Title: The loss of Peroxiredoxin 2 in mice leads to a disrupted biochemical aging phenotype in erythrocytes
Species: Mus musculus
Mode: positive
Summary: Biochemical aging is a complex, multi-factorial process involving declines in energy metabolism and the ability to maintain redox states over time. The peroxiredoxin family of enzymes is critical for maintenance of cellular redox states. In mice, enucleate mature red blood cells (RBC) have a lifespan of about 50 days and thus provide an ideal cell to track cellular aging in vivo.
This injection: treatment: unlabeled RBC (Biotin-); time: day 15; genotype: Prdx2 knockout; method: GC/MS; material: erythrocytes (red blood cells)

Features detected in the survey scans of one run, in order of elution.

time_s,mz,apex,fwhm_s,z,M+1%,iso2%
1065,179.1,8.4e4,3,-,-,-
1065,96.9,8.1e4,10,-,-,-
1065,117.1,7.4e4,8,-,-,-
1065,163.0,6.8e4,3,-,-,-
1065,429.8,6.7e4,2,-,-,-
1065,253.1,6.5e4,2,-,-,-
1066,102.9,6.8e4,6,-,-,-
1066,146.2,7.2e4,6,-,-,-
1066,340.6,1.8e5,2,-,-,-
1067,205.5,1.4e5,2,-,-,-
1067,189.7,8.8e4,1,-,-,-
1067,190.7,1.9e5,2,-,-,-
1067,146.7,2.4e5,1,-,-,-
1067,278.1,7.8e4,2,-,-,-
1067,87.1,6.3e4,1,-,-,-
1068,72.3,2.9e5,2,-,-,-
1068,177.0,1.2e5,2,-,-,-
1068,197.2,9.8e4,2,-,-,-
1068,430.2,7.1e4,2,-,-,-
1068,401.2,9.4e4,5,1,33,-
1068,269.1,8.6e4,4,-,-,-
1068,339.5,7.9e4,2,-,-,-
1068,87.2,7.8e4,2,-,-,-
1068,179.0,6.4e4,2,-,-,-
1069,131.2,9.3e4,5,-,-,-
1069,204.5,1.1e5,3,-,-,-
1069,355.4,1.0e5,5,-,-,-
1069,130.8,7.0e4,2,-,-,-
1069,415.2,1.1e5,2,-,-,-
1070,146.7,2.6e5,2,-,-,-
1070,253.1,7.6e4,1,-,-,-
1070,103.1,6.8e4,3,-,-,-
1070,190.3,7.4e4,1,-,-,-
1070,77.2,6.8e4,5,-,-,-
1070,265.1,1.8e5,1,-,-,-
1070,342.6,1.1e5,2,-,-,-
1070,205.1,1.1e5,9,-,-,-
1070,118.7,7.2e4,4,-,-,-
1071,210.2,9.7e4,1,-,-,-
1072,223.2,7.5e4,3,-,-,-
